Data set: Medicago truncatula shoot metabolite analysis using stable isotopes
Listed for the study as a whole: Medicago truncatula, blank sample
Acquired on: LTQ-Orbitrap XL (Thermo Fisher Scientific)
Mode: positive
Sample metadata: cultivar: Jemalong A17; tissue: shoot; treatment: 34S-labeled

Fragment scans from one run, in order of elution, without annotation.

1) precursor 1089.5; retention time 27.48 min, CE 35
[{1071.5, 100}, {1045.7, 67}, {959.5, 56}, {1074.1, 51}, {764.4, 48}, {1053.1, 30}, {587.5, 25}, {991.7, 24}, {415.5, 22}, {1021.2, 20}, {525.3, 20}, {586.6, 19}, {668.8, 19}, {939.7, 17}, {522.5, 15}, {926.4, 15}, {1060.7, 14}, {669.5, 14}]

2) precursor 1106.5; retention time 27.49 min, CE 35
[{457.3, 100}, {649.1, 97}, {824.9, 63}, {503.0, 42}, {678.8, 27}, {603.1, 22}, {780.9, 18}, {567.2, 16}, {615.2, 15}, {956.9, 15}, {613.1, 14}, {631.4, 14}, {456.7, 12}, {807.0, 12}, {439.4, 11}, {632.6, 8}, {421.3, 8}, {789.0, 7}]

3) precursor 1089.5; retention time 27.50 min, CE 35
[{1071.4, 100}, {1020.9, 97}, {891.3, 87}, {904.3, 76}, {765.5, 75}, {736.4, 66}, {1003.2, 60}, {865.3, 58}, {791.1, 37}, {515.5, 37}, {913.8, 32}, {1045.4, 32}, {787.3, 31}, {1066.7, 29}, {926.9, 20}, {588.2, 19}, {995.2, 18}, {478.3, 16}]

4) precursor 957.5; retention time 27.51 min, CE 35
[{913.8, 100}, {939.7, 88}, {825.6, 46}, {527.5, 36}, {939.0, 30}, {860.3, 21}, {779.6, 16}, {555.6, 15}, {691.5, 13}, {752.0, 12}, {511.4, 11}, {581.4, 10}, {473.0, 8}, {923.3, 8}, {789.3, 8}, {605.3, 6}, {412.4, 6}, {588.1, 4}]

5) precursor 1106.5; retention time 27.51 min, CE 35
[{897.8, 100}, {1080.9, 85}, {973.8, 80}, {1063.6, 62}, {1045.5, 52}, {950.8, 52}, {745.3, 47}, {1091.1, 47}, {994.6, 46}, {1059.3, 46}, {847.6, 40}, {910.9, 31}, {803.8, 30}, {612.4, 30}, {863.4, 29}, {747.0, 27}, {985.7, 23}, {1088.5, 20}]

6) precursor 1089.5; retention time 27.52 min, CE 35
[{922.4, 100}, {1058.4, 88}, {940.2, 62}, {696.4, 62}, {605.6, 52}, {1046.5, 44}, {788.3, 43}, {848.6, 42}, {748.3, 39}, {767.6, 39}, {1042.0, 38}, {1004.5, 37}, {958.3, 35}, {864.0, 33}, {882.4, 31}, {1072.6, 30}, {919.4, 26}, {738.2, 25}]

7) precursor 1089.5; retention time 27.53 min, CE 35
[{649.1, 100}, {613.2, 97}, {455.4, 95}, {437.2, 93}, {630.7, 49}, {565.0, 39}, {1071.5, 39}, {595.3, 37}, {916.7, 37}, {777.0, 34}, {957.1, 34}, {1060.2, 33}, {747.7, 28}, {567.4, 28}, {941.1, 28}, {811.5, 23}, {1057.5, 22}, {1070.9, 22}]

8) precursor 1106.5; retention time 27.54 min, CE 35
[{1095.0, 100}, {757.0, 48}, {503.1, 42}, {1088.4, 41}, {561.1, 40}, {457.1, 36}, {649.3, 36}, {863.4, 35}, {1077.7, 34}, {939.1, 30}, {1074.8, 26}, {648.5, 25}, {576.5, 25}, {1062.5, 24}, {599.0, 23}, {722.7, 23}, {838.7, 22}, {1060.5, 22}]

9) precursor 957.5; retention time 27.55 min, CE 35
[{913.5, 100}, {939.6, 99}, {925.5, 48}, {277.4, 24}, {911.6, 23}, {927.5, 15}, {615.5, 13}, {853.5, 12}, {897.7, 10}, {541.2, 10}, {410.1, 9}, {809.3, 9}, {923.3, 9}, {929.6, 7}, {519.5, 7}, {315.4, 6}, {458.4, 6}, {781.3, 6}]

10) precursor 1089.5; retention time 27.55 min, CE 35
[{454.6, 100}, {988.1, 81}, {1072.3, 76}, {1032.0, 69}, {949.3, 69}, {828.4, 59}, {1008.1, 53}, {349.3, 51}, {645.6, 45}, {1058.3, 40}, {972.0, 39}, {914.6, 39}, {948.4, 34}, {702.2, 28}, {722.8, 27}, {1015.4, 27}, {873.4, 27}, {1071.7, 26}]

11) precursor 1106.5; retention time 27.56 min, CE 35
[{1088.6, 100}, {995.7, 92}, {1067.5, 88}, {1060.3, 55}, {768.1, 49}, {873.7, 46}, {931.3, 41}, {824.7, 38}, {393.3, 37}, {1089.6, 36}, {1075.2, 30}, {521.5, 29}, {781.3, 29}, {457.1, 28}, {681.4, 26}, {650.3, 23}, {946.8, 22}, {1063.8, 18}]

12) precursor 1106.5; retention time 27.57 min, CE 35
[{457.3, 100}, {649.0, 86}, {825.0, 48}, {503.2, 31}, {679.0, 23}, {603.2, 19}, {567.2, 15}, {824.2, 14}, {781.2, 13}, {806.9, 13}, {612.9, 13}, {615.0, 12}, {957.0, 12}, {631.4, 10}, {421.4, 7}, {633.0, 7}, {634.7, 7}, {485.2, 7}]

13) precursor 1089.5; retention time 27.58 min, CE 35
[{1045.5, 100}, {959.7, 32}, {589.8, 30}, {1057.4, 28}, {654.1, 25}, {909.2, 22}, {779.3, 19}, {763.5, 19}, {703.5, 19}, {812.6, 18}, {841.3, 18}, {1071.6, 18}, {1030.5, 16}, {587.6, 16}, {997.7, 12}, {1025.7, 10}, {558.2, 9}, {919.6, 9}]

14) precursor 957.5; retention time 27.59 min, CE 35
[{939.5, 100}, {913.6, 99}, {895.5, 88}, {731.4, 56}, {767.3, 55}, {932.3, 54}, {794.6, 53}, {747.4, 50}, {744.7, 49}, {899.3, 48}, {914.4, 44}, {541.4, 43}, {806.0, 40}, {896.6, 39}, {781.6, 39}, {925.3, 36}, {761.3, 35}, {361.4, 35}]

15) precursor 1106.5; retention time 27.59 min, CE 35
[{1089.3, 100}, {1078.4, 84}, {765.9, 76}, {1018.7, 56}, {767.4, 54}, {1074.1, 52}, {567.9, 47}, {903.7, 43}, {1027.5, 41}, {1075.5, 39}, {995.9, 30}, {504.5, 27}, {846.4, 25}, {996.8, 23}, {1021.8, 21}, {1063.5, 20}, {1022.6, 20}, {1047.7, 20}]

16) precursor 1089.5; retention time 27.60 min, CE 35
[{1072.5, 100}, {1036.5, 96}, {972.6, 79}, {974.4, 71}, {801.4, 69}, {1047.0, 54}, {951.9, 50}, {1005.4, 49}, {1061.6, 48}, {1060.3, 47}, {455.3, 46}, {979.5, 44}, {1058.0, 43}, {819.6, 42}, {937.6, 41}, {1024.4, 37}, {760.5, 32}, {1043.9, 30}]

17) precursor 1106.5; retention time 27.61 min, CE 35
[{457.2, 100}, {649.3, 69}, {824.9, 58}, {503.2, 31}, {648.6, 26}, {679.0, 24}, {603.1, 20}, {956.9, 18}, {615.0, 17}, {781.0, 16}, {612.9, 16}, {439.4, 15}, {567.1, 13}, {807.1, 12}, {824.2, 12}, {631.4, 10}, {632.9, 9}, {678.2, 8}]

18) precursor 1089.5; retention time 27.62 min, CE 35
[{913.0, 100}, {1052.9, 60}, {787.7, 58}, {1071.4, 51}, {1062.5, 46}, {1045.6, 45}, {1043.8, 43}, {709.2, 42}, {1057.7, 40}, {565.2, 36}, {904.4, 33}, {529.1, 33}, {596.0, 32}, {491.0, 32}, {599.4, 31}, {837.4, 30}, {1027.5, 28}, {895.8, 27}]

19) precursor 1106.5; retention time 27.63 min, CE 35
[{1063.6, 100}, {1089.3, 39}, {554.1, 37}, {897.8, 30}, {958.9, 30}, {1019.4, 29}, {845.5, 28}, {1090.1, 28}, {529.1, 21}, {945.5, 21}, {761.4, 19}, {1021.5, 19}, {987.6, 16}, {879.5, 15}, {841.3, 15}, {931.0, 15}, {380.2, 14}, {961.3, 13}]

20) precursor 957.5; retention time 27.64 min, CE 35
[{925.6, 100}, {913.5, 84}, {939.5, 60}, {875.7, 51}, {795.4, 36}, {497.2, 35}, {932.4, 33}, {586.4, 30}, {662.7, 29}, {871.6, 24}, {775.1, 24}, {525.4, 19}, {869.1, 19}, {797.8, 17}, {637.9, 17}, {836.5, 16}, {498.1, 16}, {709.3, 14}]

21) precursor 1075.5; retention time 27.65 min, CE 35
[{649.0, 100}, {457.3, 56}, {942.9, 34}, {503.2, 32}, {603.0, 24}, {811.0, 23}, {780.7, 21}, {796.9, 19}, {635.0, 17}, {1011.4, 15}, {1029.8, 15}, {1055.5, 14}, {810.4, 13}, {1057.4, 11}, {1056.5, 10}, {792.6, 10}, {566.9, 10}, {664.7, 10}]

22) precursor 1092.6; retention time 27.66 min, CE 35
[{902.4, 100}, {1073.6, 88}, {1074.5, 64}, {457.4, 58}, {1048.3, 55}, {729.3, 53}, {766.4, 53}, {499.9, 51}, {853.1, 43}, {381.4, 43}, {374.2, 39}, {912.3, 39}, {1046.7, 37}, {1001.5, 35}, {538.3, 33}, {778.4, 30}, {887.5, 28}, {451.4, 24}]

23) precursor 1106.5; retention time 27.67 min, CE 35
[{1077.7, 100}, {649.2, 63}, {503.0, 61}, {1073.9, 57}, {1088.3, 54}, {990.0, 52}, {995.7, 46}, {1042.2, 45}, {1068.6, 42}, {994.6, 41}, {1062.9, 41}, {457.2, 38}, {1009.3, 36}, {1098.3, 35}, {780.7, 33}, {949.9, 32}, {734.2, 30}, {900.7, 30}]

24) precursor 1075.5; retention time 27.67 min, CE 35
[{1058.3, 100}, {802.9, 33}, {573.1, 32}, {966.2, 30}, {1032.7, 23}, {698.7, 22}, {763.9, 22}, {879.5, 21}, {914.9, 20}, {608.3, 20}, {740.5, 19}, {1014.6, 17}, {1046.5, 16}, {1002.4, 16}, {531.6, 16}, {1044.6, 14}, {834.1, 14}, {732.6, 13}]

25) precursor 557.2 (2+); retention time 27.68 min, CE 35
[{951.4, 100}, {491.4, 93}, {467.4, 30}, {476.3, 29}, {445.3, 23}, {423.3, 17}, {539.1, 17}, {460.3, 15}, {482.4, 13}, {449.1, 12}, {703.4, 11}, {981.3, 11}, {535.3, 10}, {454.4, 9}, {436.4, 8}, {513.4, 7}, {548.4, 7}, {889.5, 7}]

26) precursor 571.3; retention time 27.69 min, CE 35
[{305.2, 100}, {553.1, 91}, {287.2, 38}, {535.4, 35}, {323.2, 28}, {552.3, 21}, {269.4, 17}, {525.3, 16}, {517.2, 14}, {534.7, 13}, {526.5, 7}, {201.1, 6}, {322.5, 5}, {499.1, 5}, {465.3, 4}, {421.4, 4}, {199.3, 4}, {491.3, 3}]

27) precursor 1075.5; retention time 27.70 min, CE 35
[{1031.3, 100}, {734.5, 65}, {1057.7, 62}, {997.3, 61}, {1056.9, 51}, {1043.5, 49}, {570.2, 45}, {1019.7, 39}, {720.8, 39}, {859.6, 39}, {731.3, 36}, {516.4, 31}, {569.4, 30}, {782.3, 28}, {1045.5, 27}, {773.6, 26}, {1014.9, 23}, {722.8, 20}]

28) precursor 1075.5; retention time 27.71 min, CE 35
[{1056.3, 100}, {1032.7, 75}, {1013.4, 70}, {1058.1, 67}, {995.4, 44}, {922.8, 30}, {770.4, 29}, {747.7, 28}, {761.8, 25}, {945.6, 23}, {848.4, 20}, {723.7, 19}, {729.2, 19}, {892.9, 19}, {589.3, 19}, {913.5, 18}, {1044.4, 18}, {719.3, 18}]

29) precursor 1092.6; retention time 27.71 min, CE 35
[{1082.7, 100}, {961.8, 60}, {1048.5, 45}, {1007.4, 39}, {797.2, 36}, {1074.8, 36}, {880.3, 32}, {1073.9, 32}, {916.3, 32}, {1024.3, 26}, {672.4, 24}, {517.2, 22}, {1029.6, 22}, {1078.0, 21}, {319.3, 20}, {915.5, 18}, {965.7, 18}, {733.5, 17}]

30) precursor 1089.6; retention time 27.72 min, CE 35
[{1045.2, 100}, {1057.1, 47}, {721.4, 42}, {1045.9, 35}, {1071.3, 26}, {731.2, 26}, {841.7, 24}, {934.0, 22}, {543.4, 22}, {916.6, 21}, {485.3, 20}, {1042.4, 19}, {948.8, 18}, {1053.6, 15}, {1059.5, 14}, {864.3, 13}, {785.3, 12}, {1010.3, 12}]

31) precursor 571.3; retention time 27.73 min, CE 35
[{552.9, 100}, {305.3, 89}, {287.4, 35}, {535.1, 35}, {323.2, 26}, {269.4, 15}, {517.3, 13}, {201.1, 7}, {391.1, 4}, {499.4, 3}, {289.3, 3}, {534.4, 3}, {491.0, 3}, {271.3, 3}, {213.3, 3}, {322.6, 2}, {525.4, 2}]

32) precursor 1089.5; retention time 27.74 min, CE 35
[{1057.3, 100}, {1045.7, 48}, {945.5, 42}, {1067.7, 41}, {1071.3, 40}, {1011.0, 39}, {1060.8, 35}, {956.4, 30}, {894.2, 27}, {819.4, 27}, {1043.5, 27}, {927.4, 22}, {566.4, 22}, {731.3, 15}, {687.9, 14}, {549.6, 14}, {973.9, 13}, {567.3, 8}]

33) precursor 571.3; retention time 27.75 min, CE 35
[{554.3, 100}, {540.2, 59}, {306.4, 53}, {553.6, 39}, {529.3, 36}, {536.3, 34}, {555.4, 26}, {383.0, 26}, {432.8, 26}, {305.4, 20}, {522.2, 16}, {324.0, 16}, {504.1, 15}, {289.1, 13}, {269.2, 12}, {518.4, 12}, {528.0, 12}, {270.2, 12}]

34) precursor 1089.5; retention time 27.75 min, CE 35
[{747.0, 100}, {914.1, 68}, {630.4, 65}, {1034.4, 63}, {701.5, 60}, {691.5, 55}, {850.7, 52}, {1015.6, 48}, {1005.7, 48}, {459.9, 43}, {1045.5, 39}, {1010.7, 33}, {838.1, 33}, {882.3, 31}, {842.4, 31}, {1000.3, 30}, {681.4, 29}, {1062.7, 26}]

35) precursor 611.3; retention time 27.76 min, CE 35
[{593.4, 100}, {567.4, 7}, {549.5, 5}, {575.4, 5}]

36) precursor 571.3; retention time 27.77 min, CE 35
[{305.2, 100}, {553.1, 86}, {535.0, 43}, {287.3, 35}, {323.1, 30}, {552.4, 21}, {269.4, 17}, {517.2, 13}, {201.2, 7}, {213.3, 4}, {491.2, 4}, {499.3, 4}, {289.2, 4}, {391.0, 3}, {271.3, 3}, {373.2, 3}, {413.4, 2}]

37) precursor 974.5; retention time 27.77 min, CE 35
[{457.2, 100}, {649.1, 36}, {503.1, 19}, {603.1, 18}, {439.3, 17}, {614.9, 15}, {678.6, 10}, {861.0, 8}, {631.4, 8}, {566.9, 8}, {824.9, 8}, {421.2, 7}, {679.3, 7}, {411.4, 7}, {485.5, 6}, {441.7, 6}, {567.5, 5}, {613.0, 5}]

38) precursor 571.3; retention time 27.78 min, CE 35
[{553.6, 100}, {554.4, 44}, {305.1, 33}, {413.4, 27}, {395.3, 23}, {518.1, 22}, {306.3, 22}, {377.6, 19}, {323.1, 18}, {529.3, 16}, {536.4, 15}, {287.2, 15}, {324.1, 12}, {552.8, 12}, {535.5, 12}, {527.5, 12}, {432.8, 11}, {288.3, 10}]

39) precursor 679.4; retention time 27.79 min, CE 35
[{647.1, 100}, {556.2, 53}, {661.2, 51}, {503.2, 31}, {615.2, 24}, {457.4, 21}, {643.3, 9}, {597.2, 9}, {629.1, 9}, {439.4, 8}, {526.2, 7}, {633.2, 7}, {482.3, 6}, {423.2, 5}, {485.1, 4}, {496.4, 4}, {441.3, 3}, {538.3, 3}]

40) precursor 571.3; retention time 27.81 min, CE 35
[{305.2, 100}, {553.1, 89}, {535.2, 41}, {287.3, 39}, {323.2, 31}, {552.5, 20}, {269.3, 18}, {517.2, 12}, {534.5, 9}, {201.2, 7}, {499.3, 6}, {213.3, 5}, {551.5, 3}, {271.4, 3}, {491.3, 3}, {289.3, 3}, {227.3, 3}, {199.2, 3}]

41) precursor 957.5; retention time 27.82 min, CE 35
[{691.2, 100}, {913.5, 95}, {443.2, 70}, {810.3, 46}, {457.1, 44}, {765.0, 39}, {552.4, 35}, {665.4, 32}, {479.1, 27}, {424.9, 26}, {834.2, 23}, {921.2, 21}, {522.6, 20}, {939.8, 19}, {679.4, 19}, {763.3, 16}, {789.3, 15}, {655.9, 15}]

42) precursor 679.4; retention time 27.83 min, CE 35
[{647.2, 100}, {556.1, 55}, {661.3, 27}, {615.2, 22}, {503.3, 21}, {457.2, 20}, {660.7, 13}, {485.1, 9}, {526.3, 9}, {643.1, 8}, {439.4, 7}, {597.2, 6}, {482.2, 6}, {633.3, 6}, {502.6, 5}, {423.1, 4}, {629.3, 4}, {514.3, 4}]

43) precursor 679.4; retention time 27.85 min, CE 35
[{647.2, 100}, {556.2, 58}, {661.1, 45}, {503.1, 31}, {615.3, 24}, {457.2, 23}, {633.2, 10}, {439.2, 9}, {629.2, 9}, {485.1, 7}, {526.4, 7}, {514.2, 7}, {597.3, 7}, {345.2, 7}, {643.1, 6}, {482.2, 4}, {423.3, 4}, {303.2, 4}]

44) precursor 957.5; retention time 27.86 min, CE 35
[{913.4, 100}, {443.4, 86}, {444.4, 82}, {578.7, 56}, {458.5, 38}, {631.2, 32}, {751.5, 29}, {433.7, 27}, {580.1, 26}, {730.2, 23}, {637.4, 22}, {320.3, 17}, {563.3, 17}, {939.1, 17}, {780.5, 16}, {451.5, 13}, {571.2, 13}, {644.3, 11}]

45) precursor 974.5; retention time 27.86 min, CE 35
[{457.2, 100}, {649.1, 54}, {503.0, 38}, {603.1, 31}, {631.3, 22}, {567.1, 20}, {615.1, 17}, {825.0, 15}, {439.1, 13}, {780.9, 8}, {612.6, 8}, {395.2, 7}, {678.8, 7}, {807.1, 7}, {661.3, 7}, {411.3, 5}, {632.5, 5}, {956.8, 5}]

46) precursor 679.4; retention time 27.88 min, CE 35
[{647.2, 100}, {556.2, 42}, {661.3, 42}, {503.2, 31}, {615.3, 25}, {457.4, 24}, {633.2, 11}, {526.3, 10}, {439.3, 9}, {660.5, 9}, {485.2, 8}, {597.1, 8}, {514.3, 7}, {482.3, 6}, {629.1, 6}, {423.3, 6}, {345.1, 4}, {538.3, 4}]

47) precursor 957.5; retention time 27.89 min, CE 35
[{910.2, 100}, {912.9, 86}, {855.9, 62}, {913.6, 56}, {443.4, 46}, {877.8, 35}, {939.0, 32}, {709.4, 31}, {751.5, 28}, {895.2, 25}, {940.3, 25}, {901.2, 21}, {722.2, 19}, {650.2, 18}, {780.4, 17}, {695.2, 15}, {794.4, 15}, {426.1, 14}]

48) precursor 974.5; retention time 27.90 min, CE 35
[{457.2, 100}, {649.2, 46}, {503.1, 33}, {661.0, 27}, {827.0, 24}, {602.9, 22}, {648.4, 20}, {646.9, 18}, {439.4, 13}, {631.3, 13}, {471.3, 13}, {735.3, 12}, {615.2, 11}, {567.0, 11}, {632.8, 11}, {824.8, 9}, {413.2, 9}, {780.5, 9}]

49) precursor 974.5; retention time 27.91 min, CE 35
[{457.3, 100}, {649.1, 50}, {503.1, 30}, {827.2, 30}, {603.0, 26}, {567.3, 19}, {615.3, 17}, {629.2, 16}, {647.1, 16}, {631.3, 15}, {439.2, 15}, {825.0, 15}, {453.4, 13}, {471.2, 12}, {648.4, 12}, {633.0, 12}, {485.1, 11}, {828.1, 10}]

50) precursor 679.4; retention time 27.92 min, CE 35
[{647.3, 100}, {661.2, 57}, {556.3, 47}, {503.1, 22}, {615.2, 22}, {457.2, 19}, {660.5, 14}, {633.3, 14}, {555.5, 9}, {538.4, 8}, {485.2, 8}, {643.3, 8}, {526.3, 7}, {629.3, 6}, {439.2, 6}, {508.4, 5}, {482.4, 5}, {512.1, 4}]

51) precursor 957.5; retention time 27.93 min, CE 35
[{939.3, 100}, {913.3, 90}, {869.5, 68}, {904.1, 53}, {659.3, 53}, {619.6, 48}, {481.7, 48}, {405.5, 42}, {925.5, 38}, {777.3, 38}, {731.1, 35}, {765.3, 35}, {443.4, 32}, {771.8, 28}, {939.9, 24}, {871.3, 22}, {727.3, 22}, {453.1, 22}]

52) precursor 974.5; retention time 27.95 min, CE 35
[{827.1, 100}, {457.2, 48}, {471.3, 40}, {629.2, 39}, {647.2, 38}, {453.4, 33}, {649.1, 28}, {828.1, 26}, {603.2, 14}, {635.1, 14}, {664.9, 13}, {646.6, 12}, {503.3, 11}, {811.0, 10}, {611.3, 10}, {630.2, 9}, {615.0, 9}, {567.2, 8}]

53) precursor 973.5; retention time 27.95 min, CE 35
[{827.2, 100}, {688.6, 52}, {867.4, 24}, {834.8, 19}, {937.3, 19}, {471.0, 17}, {687.7, 16}, {349.4, 14}, {633.6, 14}, {453.2, 13}, {565.7, 13}, {673.6, 12}, {940.1, 11}, {845.3, 11}, {603.4, 10}, {941.0, 10}, {657.1, 9}, {965.3, 9}]

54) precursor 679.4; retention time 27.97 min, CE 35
[{647.1, 100}, {661.2, 53}, {556.1, 40}, {615.2, 22}, {508.2, 13}, {373.2, 9}, {503.1, 9}, {457.3, 9}, {526.4, 6}, {633.3, 6}, {476.0, 5}, {629.2, 5}, {485.2, 5}, {643.4, 4}, {660.1, 4}, {399.1, 3}, {647.8, 3}, {527.4, 3}]

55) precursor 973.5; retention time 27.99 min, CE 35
[{457.1, 100}, {649.2, 49}, {647.9, 38}, {646.7, 33}, {629.3, 32}, {453.1, 29}, {603.2, 28}, {567.1, 28}, {827.0, 27}, {956.0, 24}, {631.4, 22}, {660.7, 20}, {630.1, 20}, {472.3, 18}, {471.1, 17}, {828.0, 17}, {589.2, 15}, {503.0, 15}]

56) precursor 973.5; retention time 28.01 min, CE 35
[{931.5, 100}, {826.6, 39}, {902.1, 33}, {930.5, 32}, {829.1, 31}, {458.4, 29}, {957.1, 28}, {799.3, 27}, {880.4, 24}, {635.4, 24}, {412.5, 21}, {889.4, 20}, {825.8, 20}, {800.2, 20}, {867.3, 20}, {571.3, 17}, {813.4, 17}, {472.8, 17}]

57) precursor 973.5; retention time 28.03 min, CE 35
[{457.3, 100}, {828.1, 77}, {827.4, 48}, {811.3, 28}, {649.3, 27}, {567.3, 22}, {929.7, 21}, {647.3, 18}, {956.4, 17}, {630.3, 17}, {648.1, 16}, {471.2, 16}, {453.3, 15}, {602.7, 15}, {635.2, 14}, {439.3, 14}, {629.5, 12}, {454.6, 12}]

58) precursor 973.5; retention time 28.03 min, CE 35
[{931.7, 100}, {799.0, 79}, {957.5, 72}, {943.5, 67}, {903.0, 64}, {649.2, 57}, {504.4, 54}, {835.7, 53}, {808.1, 41}, {794.0, 41}, {812.6, 40}, {932.9, 39}, {917.3, 37}, {567.5, 30}, {597.7, 29}, {632.4, 27}, {761.4, 27}, {481.0, 26}]

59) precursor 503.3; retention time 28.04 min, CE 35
[{457.2, 100}, {485.3, 45}, {441.4, 27}, {439.3, 24}, {459.5, 21}, {423.3, 19}, {255.2, 15}, {203.2, 11}, {467.2, 9}, {484.5, 8}, {421.2, 7}, {377.5, 5}, {395.5, 4}, {173.2, 4}, {393.4, 4}, {411.2, 3}, {327.3, 3}, {487.9, 3}]

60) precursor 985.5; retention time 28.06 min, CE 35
[{791.2, 100}, {809.1, 60}, {967.1, 60}, {773.2, 56}, {949.1, 40}, {457.4, 29}, {503.2, 26}, {939.5, 24}, {763.2, 23}, {790.6, 23}, {941.5, 19}, {745.1, 18}, {615.2, 17}, {661.1, 16}, {921.0, 15}, {679.1, 15}, {482.9, 14}, {762.6, 13}]
